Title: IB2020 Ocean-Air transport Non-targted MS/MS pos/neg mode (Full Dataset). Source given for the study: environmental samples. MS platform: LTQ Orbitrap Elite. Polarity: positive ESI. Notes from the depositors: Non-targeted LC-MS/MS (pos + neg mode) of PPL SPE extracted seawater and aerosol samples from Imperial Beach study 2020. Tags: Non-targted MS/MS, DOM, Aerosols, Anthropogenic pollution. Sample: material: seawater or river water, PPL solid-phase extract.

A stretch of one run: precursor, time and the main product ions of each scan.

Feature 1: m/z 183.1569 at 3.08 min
(183.1570,8)
(165.1460,100)

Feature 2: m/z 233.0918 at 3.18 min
(233.0929,100)
(215.1194,3)
(215.0818,1)
(205.1340,1)
(205.1223,1)
(205.1010,1)
(205.0829,1)
(205.0493,1)
(191.1062,1)
(191.0826,1)
(191.0701,1)
(189.1023,1)
(188.1075,1)
(187.1103,2)
(187.0876,1)
(187.0733,1)
(173.0955,1)
(173.0600,1)
(163.0757,1)
(162.0913,1)
(161.0972,1)
(159.1171,1)
(159.0797,1)
(145.1010,1)
(145.0842,1)
(145.0648,1)

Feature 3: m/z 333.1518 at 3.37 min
(333.1505,100)
(316.1876,1)

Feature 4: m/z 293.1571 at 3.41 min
(293.1563,100)
(275.1460,5)
(262.1067,2)
(172.1235,6)
(171.1201,88)
(153.1096,2)
(105.0330,3)

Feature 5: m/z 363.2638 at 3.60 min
(363.2628,100)
(346.1997,1)
(346.1631,1)
(346.1267,2)
(318.1328,1)

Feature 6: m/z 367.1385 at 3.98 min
(349.1769,24)
(349.1356,54)
(339.1553,8)
(335.1586,13)
(335.1236,100)
(331.1169,14)
(321.1363,30)
(317.1158,13)
(307.1674,8)
(307.1242,17)
(303.1600,8)
(303.1232,29)
(293.1126,12)
(289.1188,11)
(285.1469,8)
(285.1105,13)
(275.1251,18)
(271.0956,8)
(261.1067,11)
(259.1329,8)
(257.1158,12)
(249.9848,12)
(247.0961,9)
(243.0993,13)
(229.1219,8)
(215.1051,10)
(203.1064,9)
(201.0896,11)

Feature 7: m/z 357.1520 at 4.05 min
(357.1478,100)
(339.1612,2)
(339.1241,3)
(339.0908,1)
(329.1424,1)
(325.1704,2)
(325.1114,1)
(324.1680,1)
(321.1513,1)
(313.1444,1)
(311.1635,1)
(311.1272,2)
(297.1467,1)
(297.1116,1)
(289.2203,1)
(283.1330,1)
(283.0957,1)
(279.1372,1)
(269.1155,1)
(269.0799,1)
(265.1213,1)
(251.1306,1)
(251.1039,1)
(250.1286,1)
(237.1267,1)
(225.1247,1)
(209.1219,7)
(208.1187,12)

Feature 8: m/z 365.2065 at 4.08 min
(365.2048,100)
(347.1983,1)
(347.1619,4)
(347.1234,4)
(337.1393,7)
(333.1812,1)
(333.1422,3)
(333.1047,1)
(330.0962,2)
(329.1374,1)
(319.1611,1)
(319.1253,6)
(315.1315,1)
(305.1422,1)
(305.1112,4)
(304.1163,2)
(303.1300,1)
(301.1438,2)
(301.1147,3)
(287.1281,1)
(287.0995,1)
(277.1179,7)
(273.1129,1)
(259.1087,5)
(254.1015,2)
(245.1156,1)
(245.0896,2)
(184.0954,1)

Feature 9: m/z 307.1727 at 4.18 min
(307.1724,72)
(186.1392,9)
(185.1359,100)

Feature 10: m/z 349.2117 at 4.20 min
(349.2133,100)
(332.1494,1)
(331.1563,1)
(331.1220,1)
(330.2065,1)
(317.1930,4)
(317.1181,1)
(316.1897,12)
(313.1435,1)
(303.1257,1)

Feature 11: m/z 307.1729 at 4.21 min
(307.1724,75)
(186.1392,8)
(185.1359,100)

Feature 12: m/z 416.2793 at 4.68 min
(398.2678,100)
(384.2095,3)
(380.2579,11)
(372.2873,2)
(370.2727,5)
(354.2767,3)
(274.2157,43)
(259.1313,4)
(246.2196,3)
(218.1884,3)
(190.1587,19)
(188.1421,3)
(178.1576,3)
(177.1512,7)
(176.1423,2)
(166.1582,2)
(138.1273,5)

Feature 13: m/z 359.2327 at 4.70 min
(359.2374,100)
(342.2040,18)
(342.1419,3)
(341.2212,7)
(312.1951,5)
(251.1385,6)
(233.1288,4)
(223.1433,4)
(206.1363,18)
(205.1329,76)
(197.1358,3)
(196.1329,11)
(188.1066,4)
(178.1221,9)
(176.1064,8)
(164.1064,13)
(161.0955,13)
(160.1113,5)
(150.0991,3)
(149.0956,13)
(146.0960,4)
(136.1116,4)
(135.0800,17)
(133.1007,9)
(122.0959,6)
(121.1008,3)
(107.0849,9)
(96.0788,3)

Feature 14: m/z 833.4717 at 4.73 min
(833.4686,100)

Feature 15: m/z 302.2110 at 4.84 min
(302.2102,100)
(284.1289,1)
(284.0926,1)
(274.1432,1)
(270.1279,1)
(256.1333,1)
(256.0964,1)
(242.1199,1)
(137.1061,1)

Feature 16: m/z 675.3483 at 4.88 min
(675.3466,55)
(603.3516,48)
(602.3486,84)
(601.3457,25)
(234.1113,11)
(207.1189,7)
(206.1175,12)
(177.1096,38)
(176.1063,100)

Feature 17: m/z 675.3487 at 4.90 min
(675.3461,100)
(602.3497,8)
(601.3459,23)
(234.1117,2)
(206.1169,3)
(177.1103,2)
(176.1064,24)

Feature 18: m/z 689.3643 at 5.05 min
(689.3629,100)
(617.3663,1)
(616.3650,8)
(615.3624,19)
(533.2817,1)
(307.1646,3)
(249.1308,3)
(248.1277,22)
(221.1364,2)
(220.1328,10)
(191.1261,3)
(190.1223,27)
(155.0698,1)

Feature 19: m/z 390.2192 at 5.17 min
(390.2187,100)
(390.1015,5)
(390.0440,15)

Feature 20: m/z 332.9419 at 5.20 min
(332.9419,2)
(315.1588,4)
(301.8987,100)
(291.1347,2)
(289.8990,3)
(287.1627,3)
(287.1238,2)
(222.9810,2)
(220.9828,2)

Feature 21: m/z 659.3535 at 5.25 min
(659.3512,100)
(587.3589,1)
(586.3540,9)
(585.3509,20)
(235.1154,1)
(234.1117,3)
(216.1018,1)
(206.1169,4)
(177.1104,3)
(176.1064,23)

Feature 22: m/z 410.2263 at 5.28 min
(410.2264,100)
(373.2554,1)
(372.2522,2)
(310.1733,1)
(164.1065,1)
(154.0857,1)

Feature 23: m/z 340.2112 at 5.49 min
(323.1447,12)
(322.2397,14)
(322.2000,100)
(322.1630,15)
(322.1077,8)
(308.2206,46)
(308.1469,13)
(308.1129,11)
(305.1360,8)
(304.1895,43)
(286.1782,17)
(280.2251,10)
(280.1523,13)
(277.1411,10)
(276.1933,7)
(251.1983,7)
(185.1318,7)
(183.1148,8)
(166.0851,9)
(159.1156,12)
(147.0790,9)
(145.0999,7)
(133.1005,7)
(131.0845,9)
(128.1058,11)
(119.0844,9)
(93.0691,8)
(90.0541,18)

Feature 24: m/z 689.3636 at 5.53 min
(689.3618,100)
(601.3455,38)
(234.1095,5)
(206.1158,5)
(176.1060,37)
(127.0378,5)
(109.0638,3)

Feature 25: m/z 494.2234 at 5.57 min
(494.2226,36)
(476.2130,100)
(458.2032,25)
(440.1892,5)
(422.2236,3)
(420.2282,2)
(372.2108,22)
(370.2129,23)
(354.2013,6)
(352.2029,7)
(142.0857,15)

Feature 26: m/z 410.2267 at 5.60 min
(410.2265,100)
(372.2521,1)
(310.1741,1)
(236.1641,1)
(154.0857,2)
(129.0275,1)

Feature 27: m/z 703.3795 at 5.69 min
(703.3782,100)
(627.7957,2)
(615.3627,27)
(533.2808,4)
(415.2214,2)
(344.2261,2)
(329.8864,2)
(307.1647,2)
(248.1269,22)
(235.8578,2)
(220.1324,12)
(217.9547,2)
(217.1232,2)
(190.1219,33)
(187.1665,2)
(156.8148,2)
(121.0648,2)
(98.8541,2)
(95.0232,2)
(71.0568,2)
(52.0285,2)

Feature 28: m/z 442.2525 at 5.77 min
(411.2288,16)
(410.2260,100)

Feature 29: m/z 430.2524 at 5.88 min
(430.2518,100)
(394.2845,1)
(393.2813,3)
(392.2780,4)
(290.1320,1)
(252.1584,1)

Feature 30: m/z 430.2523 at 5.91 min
(430.2517,100)
(412.1734,1)
(394.2854,1)
(393.2821,1)
(392.2779,6)
(332.2203,1)
(310.2365,2)
(290.1319,1)
(252.1580,1)
(128.1069,1)

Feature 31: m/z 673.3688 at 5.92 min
(673.3665,100)
(655.2169,1)
(607.0473,1)
(586.3500,5)
(585.3502,33)
(402.7690,1)
(321.8192,1)
(234.1113,6)
(206.1163,6)
(177.1131,3)
(176.1062,38)
(156.1021,2)

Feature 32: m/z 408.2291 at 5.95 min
(408.2284,100)
(343.9620,5)
(190.9389,4)
(157.7984,4)
(133.8407,4)
(126.0480,4)
(115.9754,5)
(84.8711,4)
(68.9468,4)
(60.0785,3)
(53.0276,4)
(50.9144,4)

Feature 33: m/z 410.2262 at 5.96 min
(410.2260,100)
(372.2513,1)
(310.1729,1)
(236.1637,1)
(164.1061,1)
(154.0856,1)
(129.0272,1)

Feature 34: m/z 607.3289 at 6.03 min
(607.3226,100)
(589.2481,4)
(579.2490,4)
(369.8852,4)
(362.0232,4)
(307.9054,4)
(302.2919,4)
(255.0999,4)
(245.1171,4)
(241.1593,4)
(213.1270,4)
(205.1173,4)
(184.0727,4)
(183.9221,4)
(171.1496,4)
(163.0755,4)
(159.7988,4)
(156.8689,4)
(95.0488,3)
(81.0691,4)
(73.0732,4)
(69.9112,3)
(62.0683,4)
(60.9194,3)

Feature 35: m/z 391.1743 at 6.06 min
(391.1700,100)
(373.2013,7)
(373.1631,11)
(359.1464,6)
(356.2651,4)
(355.1860,5)
(355.1542,5)
(347.1809,4)
(345.1675,9)
(331.1533,6)
(329.1695,3)
(327.1930,4)
(327.1566,7)
(317.1734,4)
(317.1368,3)
(313.1408,6)
(310.2589,3)
(309.1485,3)
(299.1621,6)
(299.1261,4)
(285.1465,5)
(271.1693,3)
(271.1303,4)
(267.1383,3)
(257.1148,3)
(229.1223,3)
(225.1270,3)
(149.0228,5)

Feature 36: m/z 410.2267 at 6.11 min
(410.2261,100)
(372.2529,1)
(310.1736,1)
(236.1642,1)
(208.1329,1)
(164.1065,1)
(154.0859,1)

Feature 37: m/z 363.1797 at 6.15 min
(363.1760,100)
(345.1676,21)
(345.1302,5)
(331.1527,4)
(331.1152,5)
(327.1561,9)
(319.1542,3)
(317.1727,14)
(317.1383,4)
(313.1412,3)
(303.1577,8)
(303.1221,6)
(301.1772,4)
(299.1623,13)
(289.1425,4)
(285.1472,8)
(281.1531,4)
(275.1247,4)
(271.1685,7)
(271.1297,4)
(271.0925,3)
(257.1532,6)
(257.1151,4)
(243.1364,5)
(243.1004,4)
(229.1208,5)
(217.1223,3)
(203.1054,3)

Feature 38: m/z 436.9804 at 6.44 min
(186.9969,4)
(180.9633,15)
(146.9755,11)
(144.9866,100)
(113.0591,12)
(113.0145,2)
(96.9601,4)

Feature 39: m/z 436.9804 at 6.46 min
(419.2085,87)
(405.1875,96)
(405.1470,100)
(393.1851,55)
(391.1716,33)
(361.1622,40)
(359.1449,33)
(355.2221,32)
(239.1068,32)
(223.0528,40)
(197.0524,35)
(195.0557,48)
(191.1053,50)
(179.1051,47)
(173.0955,33)
(163.1104,57)
(163.0752,33)
(161.1312,47)
(149.0954,51)
(147.1156,59)
(145.1000,60)
(144.9862,75)
(137.0585,56)
(133.1000,48)
(131.0848,51)
(121.1006,49)
(107.0845,46)
(81.0693,56)

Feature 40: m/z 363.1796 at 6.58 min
(363.1759,100)
(345.2047,6)
(345.1675,18)
(345.1303,4)
(331.1515,7)
(331.1151,4)
(327.1934,4)
(327.1561,8)
(317.1730,10)
(317.1371,4)
(303.1573,10)
(303.1210,4)
(301.1776,4)
(299.1624,7)
(289.1789,7)
(289.1372,3)
(285.1469,7)
(285.1147,4)
(271.1685,7)
(271.1313,4)
(257.1522,5)
(243.1364,5)
(231.1363,5)
(229.1221,4)
(219.1380,4)
(215.1059,4)
(213.1270,4)
(179.1047,4)

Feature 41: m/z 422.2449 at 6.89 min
(422.2462,22)
(391.2214,20)
(390.2183,100)
(354.2418,4)

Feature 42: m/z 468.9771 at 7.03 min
(468.9759,100)
(342.0718,1)
(326.9500,1)
(324.0612,1)
(300.9707,1)
(186.0153,2)
(175.0746,5)
(174.0669,12)
(169.0125,6)

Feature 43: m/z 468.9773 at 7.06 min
(468.9763,100)
(434.1327,1)
(342.0725,1)
(327.0492,1)
(326.9502,1)
(324.0609,1)
(300.9710,1)
(186.0153,2)
(176.0784,1)
(175.0748,5)
(174.0670,11)
(169.0126,5)

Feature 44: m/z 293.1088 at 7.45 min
(293.1089,100)
(287.0502,1)
(275.2011,1)
(275.1633,1)
(275.1416,1)
(273.0336,1)
(265.1228,1)
(261.1466,1)
(261.1115,1)
(251.1072,1)
(247.1659,1)
(247.1325,1)
(247.1123,1)
(233.1512,1)
(233.1153,2)
(233.0799,1)
(219.1386,1)
(219.1015,1)
(215.1441,1)
(215.1069,1)
(205.1223,1)
(201.1283,1)
(201.0921,1)
(191.1070,1)
(173.0963,1)
(147.0809,1)
(125.0964,1)
(91.0536,1)

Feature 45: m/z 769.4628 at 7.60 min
(769.4606,100)
(752.4522,22)
(710.4402,58)
(709.4383,24)
(695.4720,4)
(692.4241,17)
(670.9496,5)
(586.7877,5)
(575.0623,5)
(493.5579,7)
(438.7927,4)
(356.8815,5)
(353.1483,8)
(321.8913,4)
(321.7869,4)
(289.1677,5)
(223.7439,5)
(210.0773,5)
(194.1735,4)
(191.1608,5)
(185.0218,5)
(155.9875,5)
(148.1620,5)
(62.0716,4)
(50.9394,4)

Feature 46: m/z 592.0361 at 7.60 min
(592.0340,40)
(574.0223,4)
(454.0709,7)
(452.0738,3)
(429.9910,4)
(411.9791,4)
(374.1448,41)
(373.1503,6)
(372.1477,100)
(356.1341,3)
(354.1369,6)
(336.1656,3)
(336.1289,3)
(302.0744,2)
(260.1207,5)
(258.1245,25)
(240.1143,4)
(204.1379,2)
(110.0959,3)
(98.0960,2)
(96.0802,4)

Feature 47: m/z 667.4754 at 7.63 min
(667.4728,100)
(650.4667,2)
(649.4618,4)
(553.4069,1)
(507.2580,1)
(464.3776,1)
(463.3741,4)
(209.0779,1)

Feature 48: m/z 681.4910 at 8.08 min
(681.4913,100)
(649.4543,6)
(639.9014,3)
(535.8053,3)
(502.0471,2)
(499.8631,2)
(463.3701,5)
(415.9330,2)
(414.8657,3)
(371.9393,3)
(288.0847,3)
(207.1008,2)
(185.0754,4)
(184.0724,19)
(140.9556,2)
(130.0754,2)
(109.1009,3)
(88.0335,2)
(81.0594,3)

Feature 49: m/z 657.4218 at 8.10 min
(657.4217,100)
(597.3987,21)
(570.2446,13)
(553.2157,5)
(472.3531,3)
(381.1496,9)
(377.1638,5)
(299.1085,4)
(295.1148,4)
(209.1141,2)
(192.8510,3)
(182.9504,2)
(179.9662,2)
(177.1894,2)
(161.0945,2)
(153.0902,3)
(139.0740,4)
(125.8710,3)
(96.9626,2)
(58.9178,3)

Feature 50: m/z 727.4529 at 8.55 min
(727.4570,37)
(695.4234,100)
(677.4128,25)
(659.3907,3)
(531.3406,4)
(530.3475,2)
(495.2433,2)
(415.1527,3)
(412.2349,2)
(405.2750,7)
(387.2633,4)
(184.0719,4)
(151.0745,2)
(150.8892,2)
(135.0797,3)
(101.0636,2)

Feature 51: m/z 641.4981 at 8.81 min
(459.1925,3)
(380.0318,3)
(367.4539,4)
(366.9981,5)
(355.7673,3)
(333.0072,3)
(308.2243,3)
(238.2554,3)
(213.2523,3)
(187.8652,4)
(185.0763,21)
(184.0727,100)
(181.0071,3)
(122.9175,3)
(104.1064,16)
(100.0012,3)
(86.0960,3)
(83.9860,3)
(67.9479,3)
(67.0539,3)
(66.0716,3)
(57.0829,3)
